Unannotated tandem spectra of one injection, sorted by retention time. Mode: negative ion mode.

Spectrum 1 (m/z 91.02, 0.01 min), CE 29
88.89:1 90.77:100

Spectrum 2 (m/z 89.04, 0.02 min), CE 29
87.76:7 88.67:100

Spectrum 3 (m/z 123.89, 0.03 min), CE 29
59.66:1 61.64:100 78.63:12 79.68:62 104.10:7 104.90:6 123.77:36

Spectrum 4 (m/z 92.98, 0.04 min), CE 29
91.80:5 92.73:100

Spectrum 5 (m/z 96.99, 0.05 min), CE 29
52.72:4 96.73:100

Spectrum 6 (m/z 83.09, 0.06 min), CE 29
82.73:100

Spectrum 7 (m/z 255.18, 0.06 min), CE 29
169.79:7 191.75:5 206.94:5 211.02:14 226.34:5 228.23:5 234.41:7 237.10:36 240.99:12 255.15:100

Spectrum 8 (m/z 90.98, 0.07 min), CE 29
89.84:8 90.73:100

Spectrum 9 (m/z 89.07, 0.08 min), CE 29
87.79:6 88.78:100

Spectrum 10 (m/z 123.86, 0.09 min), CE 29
61.71:100 79.06:15 79.67:76 90.94:2 91.61:2 103.72:5 104.97:12 105.74:5 123.90:40

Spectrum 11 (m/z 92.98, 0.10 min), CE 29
60.00:1 60.89:1 64.93:1 92.72:100

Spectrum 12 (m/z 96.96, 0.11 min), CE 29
52.64:4 96.70:100

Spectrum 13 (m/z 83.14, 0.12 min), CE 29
82.76:100

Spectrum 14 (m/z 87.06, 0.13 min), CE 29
86.76:100

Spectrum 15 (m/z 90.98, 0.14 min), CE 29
88.83:1 90.83:100

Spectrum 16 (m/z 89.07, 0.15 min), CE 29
70.96:1 88.76:100

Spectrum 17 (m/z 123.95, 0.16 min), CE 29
61.78:100 78.26:3 79.09:4 79.73:60 92.76:3 94.68:3 103.77:3 104.88:6 105.75:2 123.89:34

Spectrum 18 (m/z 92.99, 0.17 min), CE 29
92.26:20 92.87:100

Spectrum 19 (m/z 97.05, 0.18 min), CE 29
52.70:2 96.68:100

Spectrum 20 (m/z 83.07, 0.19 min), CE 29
82.72:100

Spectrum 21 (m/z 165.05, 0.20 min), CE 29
100.69:21 101.89:73 102.88:26 120.85:64 133.00:28 135.83:34 136.85:100 146.99:19 148.89:72 165.10:22

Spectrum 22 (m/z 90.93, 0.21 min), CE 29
89.31:2 90.80:100

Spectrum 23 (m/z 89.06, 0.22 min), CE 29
70.94:1 88.77:100

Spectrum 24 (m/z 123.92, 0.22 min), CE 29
59.64:5 61.73:100 68.89:2 71.85:3 79.53:75 91.66:2 93.05:2 103.60:4 104.90:11 123.87:41

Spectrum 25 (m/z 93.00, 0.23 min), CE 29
59.90:1 60.89:1 92.80:100

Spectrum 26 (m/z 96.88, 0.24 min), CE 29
52.71:4 96.70:100

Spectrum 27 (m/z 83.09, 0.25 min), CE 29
82.81:100

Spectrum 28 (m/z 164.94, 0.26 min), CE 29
101.85:73 102.83:16 120.91:98 121.90:16 132.98:18 135.99:41 136.94:99 146.86:28 148.90:100 164.98:49

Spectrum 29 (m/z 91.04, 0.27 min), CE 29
71.92:1 90.69:100

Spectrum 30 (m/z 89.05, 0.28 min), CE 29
87.76:6 88.71:100

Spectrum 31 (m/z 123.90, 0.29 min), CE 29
61.76:100 76.46:1 78.61:4 79.59:88 92.90:3 103.86:3 104.88:23 105.69:1 106.67:2 123.84:60

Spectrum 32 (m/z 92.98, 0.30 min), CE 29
71.90:1 73.06:1 74.07:1 92.76:100

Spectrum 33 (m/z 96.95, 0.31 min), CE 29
52.75:4 96.77:100

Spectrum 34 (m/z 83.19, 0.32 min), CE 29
82.72:100

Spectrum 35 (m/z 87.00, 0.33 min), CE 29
85.82:9 86.80:100

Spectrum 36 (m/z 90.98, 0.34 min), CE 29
90.11:14 90.71:100

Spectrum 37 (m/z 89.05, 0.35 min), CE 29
87.84:7 88.78:100

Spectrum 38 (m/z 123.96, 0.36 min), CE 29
59.72:5 61.81:100 79.15:17 79.79:61 92.93:2 94.78:6 104.09:3 104.80:7 105.96:3 123.77:57

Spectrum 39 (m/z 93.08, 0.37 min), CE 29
72.90:1 73.91:1 92.71:100

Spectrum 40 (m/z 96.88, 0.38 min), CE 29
52.77:3 96.73:100

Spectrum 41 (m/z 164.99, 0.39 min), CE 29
73.76:22 100.87:27 101.88:68 120.85:63 132.96:29 136.03:28 136.97:100 148.98:68 149.95:21 165.01:48

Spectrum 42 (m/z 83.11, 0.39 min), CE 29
82.70:100

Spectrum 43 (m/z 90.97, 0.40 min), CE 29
72.92:1 90.85:100

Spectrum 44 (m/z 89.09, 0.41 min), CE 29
87.76:6 88.81:100

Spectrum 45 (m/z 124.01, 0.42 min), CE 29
59.79:1 61.64:100 77.83:3 79.16:29 79.84:48 91.78:3 97.15:1 104.74:13 105.80:4 123.75:45

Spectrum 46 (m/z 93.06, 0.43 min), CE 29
91.92:5 92.76:100

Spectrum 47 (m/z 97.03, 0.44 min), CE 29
52.73:3 96.71:100

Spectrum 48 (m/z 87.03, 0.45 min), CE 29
85.71:7 86.70:100

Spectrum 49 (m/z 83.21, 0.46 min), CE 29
82.65:100

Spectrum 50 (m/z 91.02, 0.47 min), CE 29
70.90:1 90.83:100

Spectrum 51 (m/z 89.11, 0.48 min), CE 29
87.92:9 88.90:100

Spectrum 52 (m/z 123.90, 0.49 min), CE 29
59.68:3 61.75:100 76.46:1 79.65:90 92.02:2 94.86:2 96.78:1 103.88:4 104.92:8 123.94:45

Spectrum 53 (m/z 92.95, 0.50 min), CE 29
91.87:7 92.73:100

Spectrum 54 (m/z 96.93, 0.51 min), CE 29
52.71:3 63.95:1 96.55:100

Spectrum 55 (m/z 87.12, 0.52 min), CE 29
86.73:100

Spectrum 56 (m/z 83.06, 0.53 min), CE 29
82.75:100

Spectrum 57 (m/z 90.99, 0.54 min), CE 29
58.99:1 72.97:1 73.94:1 88.94:1 90.67:100

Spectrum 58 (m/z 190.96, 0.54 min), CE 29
110.90:100 128.92:2 130.75:1 172.85:33

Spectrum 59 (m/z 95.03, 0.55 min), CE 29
58.88:2 63.79:2 71.96:1 83.88:1 85.93:2 94.70:100 95.40:11

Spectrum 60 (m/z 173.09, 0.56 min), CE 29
84.83:3 110.82:56 128.94:100

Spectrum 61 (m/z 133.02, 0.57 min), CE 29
114.99:15 132.96:100

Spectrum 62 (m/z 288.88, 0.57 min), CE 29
190.76:100

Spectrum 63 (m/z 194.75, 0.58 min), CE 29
96.68:100 132.85:1 176.83:1

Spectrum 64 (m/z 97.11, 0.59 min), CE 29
52.95:1 96.79:100

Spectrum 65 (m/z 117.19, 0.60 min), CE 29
71.99:1 72.86:1 98.88:1 116.89:100

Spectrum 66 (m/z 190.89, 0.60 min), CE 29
110.82:100 128.93:2 172.76:31

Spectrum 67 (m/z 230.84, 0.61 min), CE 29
96.84:56 131.94:38 132.84:100

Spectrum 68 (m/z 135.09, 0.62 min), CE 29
74.80:1 87.90:1 88.84:2 115.93:4 116.94:5 134.81:100

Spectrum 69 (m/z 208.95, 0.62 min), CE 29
108.67:2 131.87:5 132.98:3 134.92:22 145.84:6 164.90:3 190.86:100

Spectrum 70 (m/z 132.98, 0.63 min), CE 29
87.90:3 113.89:3 114.80:22 132.83:100

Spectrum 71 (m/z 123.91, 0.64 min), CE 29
61.72:100 79.50:80 123.80:44

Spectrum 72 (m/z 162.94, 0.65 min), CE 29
61.72:64 117.74:100 118.68:4 162.83:50

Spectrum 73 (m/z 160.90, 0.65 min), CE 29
116.72:100 117.69:2

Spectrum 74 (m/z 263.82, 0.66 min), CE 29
162.80:100 218.58:20 219.54:3 244.61:3

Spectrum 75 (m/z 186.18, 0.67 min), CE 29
90.83:18 91.75:27 92.83:21 123.01:18 123.81:54 146.93:45 147.86:45 165.91:27 166.94:100 168.03:54

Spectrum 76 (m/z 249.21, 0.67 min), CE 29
136.79:50 144.93:87 148.75:15 172.98:29 185.16:29 186.36:100 187.09:23 204.54:79 216.15:15 230.73:79

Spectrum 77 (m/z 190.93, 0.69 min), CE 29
84.75:3 92.90:1 110.91:7 126.88:3 128.79:100 146.83:11 172.79:5 190.98:1

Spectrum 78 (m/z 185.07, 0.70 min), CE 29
91.73:23 122.91:17 146.01:39 147.00:42 147.98:31 164.94:18 165.93:100 166.87:77 167.95:50 185.04:21

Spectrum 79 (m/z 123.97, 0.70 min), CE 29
61.72:100 78.53:4 79.61:74 91.78:2 92.78:1 103.77:3 104.82:7 105.81:2 123.82:8

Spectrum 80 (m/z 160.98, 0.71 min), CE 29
116.63:100 160.77:4

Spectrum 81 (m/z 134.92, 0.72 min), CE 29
74.76:5 88.80:9 90.89:31 115.15:1 115.95:5 116.87:17 134.90:100

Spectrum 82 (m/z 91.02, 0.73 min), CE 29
72.92:1 88.84:2 90.70:100

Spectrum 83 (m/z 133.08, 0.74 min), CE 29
86.85:1 87.81:1 88.93:1 113.78:3 114.71:30 132.83:100

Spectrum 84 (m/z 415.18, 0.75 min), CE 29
143.01:26 160.88:25 178.94:81 234.98:100 253.05:66 262.97:23 287.11:26 305.08:39 323.07:19 396.97:28

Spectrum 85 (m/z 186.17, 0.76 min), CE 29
91.91:23 121.88:18 124.00:56 146.83:38 147.97:44 148.80:21 165.81:28 166.94:99 167.80:100 168.79:23

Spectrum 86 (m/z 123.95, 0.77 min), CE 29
61.80:100 79.62:76 104.59:3 123.71:9

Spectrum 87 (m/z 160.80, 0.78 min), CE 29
116.71:100 129.80:3 141.88:3 160.89:4

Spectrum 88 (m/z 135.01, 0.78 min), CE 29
74.77:8 88.77:9 89.86:1 90.72:20 102.85:1 114.85:1 115.98:8 116.89:21 117.83:1 134.82:100

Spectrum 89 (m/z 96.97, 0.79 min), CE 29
52.74:2 78.94:1 96.70:100

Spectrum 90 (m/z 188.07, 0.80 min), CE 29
97.83:2 125.10:2 141.92:100 142.85:7 143.89:19 144.91:1 168.96:1 169.88:7

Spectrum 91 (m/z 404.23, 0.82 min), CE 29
223.19:15 241.96:27 282.30:25 283.01:97 325.12:14 325.91:27 341.15:28 342.87:100 344.01:15 384.91:22

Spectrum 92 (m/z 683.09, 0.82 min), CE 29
341.06:100

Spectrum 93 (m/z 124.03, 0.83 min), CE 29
61.59:100 79.00:11 79.74:66 91.44:2 92.21:1 103.92:2 104.89:6 105.87:1 123.89:14

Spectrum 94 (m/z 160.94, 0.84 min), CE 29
100.72:1 115.78:1 116.66:100 130.93:2 160.79:1

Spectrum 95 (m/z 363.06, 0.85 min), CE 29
242.86:98 272.89:14 302.74:100 346.03:2

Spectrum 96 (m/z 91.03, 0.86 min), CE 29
77.01:1 90.85:100

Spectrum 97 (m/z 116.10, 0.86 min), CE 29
86.96:1 87.98:1 90.86:1 97.91:1 99.01:1 102.92:1 112.89:1 115.78:100

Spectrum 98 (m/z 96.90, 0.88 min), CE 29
52.73:2 96.86:100

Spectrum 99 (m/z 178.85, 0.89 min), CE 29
86.83:11 88.71:13 112.90:4 118.75:11 130.85:5 134.79:100 142.89:20 159.01:2 160.91:38 178.81:3

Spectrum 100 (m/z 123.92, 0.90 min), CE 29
59.80:1 61.63:100 78.47:5 79.56:79 91.85:1 92.89:1 103.79:2 104.91:7 105.81:1 123.90:12

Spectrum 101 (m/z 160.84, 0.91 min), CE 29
72.88:1 88.88:1 100.83:2 112.93:1 116.72:100 130.80:3 132.87:2 142.95:1 160.98:1

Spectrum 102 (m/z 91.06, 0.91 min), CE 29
70.92:1 90.76:100

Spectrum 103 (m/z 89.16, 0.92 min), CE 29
87.81:10 88.71:100

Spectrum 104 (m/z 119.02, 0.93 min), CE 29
58.62:8 72.50:2 73.73:28 74.71:68 88.77:2 90.83:3 91.97:1 100.92:25 118.82:100

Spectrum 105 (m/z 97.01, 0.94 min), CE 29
52.62:3 96.66:100

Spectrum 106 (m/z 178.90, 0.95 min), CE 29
88.83:12 112.95:3 118.80:12 130.78:3 134.06:7 134.77:100 142.99:17 148.79:4 160.91:36 179.16:5

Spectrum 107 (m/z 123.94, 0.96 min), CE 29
61.70:100 77.93:1 78.95:13 79.64:74 91.82:4 103.69:5 104.81:10 105.79:4 123.82:20

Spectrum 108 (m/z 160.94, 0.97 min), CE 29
72.84:2 88.92:1 100.83:3 112.90:2 116.68:100 117.75:1 130.72:3 132.76:3 143.00:2 160.82:3

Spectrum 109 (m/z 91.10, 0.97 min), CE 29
60.00:1 70.99:1 90.82:100

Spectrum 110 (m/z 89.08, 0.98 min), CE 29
74.89:1 88.75:100

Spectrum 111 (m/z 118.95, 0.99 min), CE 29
58.71:2 72.65:2 73.80:37 74.74:62 88.88:5 90.76:9 100.67:25 118.88:100

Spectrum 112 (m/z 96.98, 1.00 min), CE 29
52.72:3 96.82:100

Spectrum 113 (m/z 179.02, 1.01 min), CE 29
86.72:5 88.79:13 106.64:4 112.91:5 118.82:14 130.90:10 134.12:9 134.73:100 142.81:35 160.84:52

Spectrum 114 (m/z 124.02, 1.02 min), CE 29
61.73:100 77.85:2 79.65:89 91.76:4 103.71:2 104.76:11 105.85:2 123.89:23

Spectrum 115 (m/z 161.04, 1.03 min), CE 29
88.91:2 96.86:2 100.68:4 112.90:2 116.78:100 117.86:2 130.73:6 132.74:4 143.00:3 160.92:3

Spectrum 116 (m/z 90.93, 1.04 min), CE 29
61.01:1 90.71:100

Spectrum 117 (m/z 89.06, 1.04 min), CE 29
58.93:1 70.70:1 74.90:1 88.75:100

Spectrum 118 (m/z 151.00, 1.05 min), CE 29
88.86:1 99.83:10 118.84:1 121.88:2 130.83:1 132.89:3 150.87:100

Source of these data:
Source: Nicotiana tabacum
Preparation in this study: Lyophilized leaf (6 mg) extracted in methanol with recovery standards on a MicroLab STAR system; split for LC and GC. LC-MS on Thermo LTQ in positive and negative ion modes.
Run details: method: LC-MS negative ion mode, Thermo LTQ; material: leaf; strain: White Burley
Title: M-CMV infected Nicotiana tabacum
Repository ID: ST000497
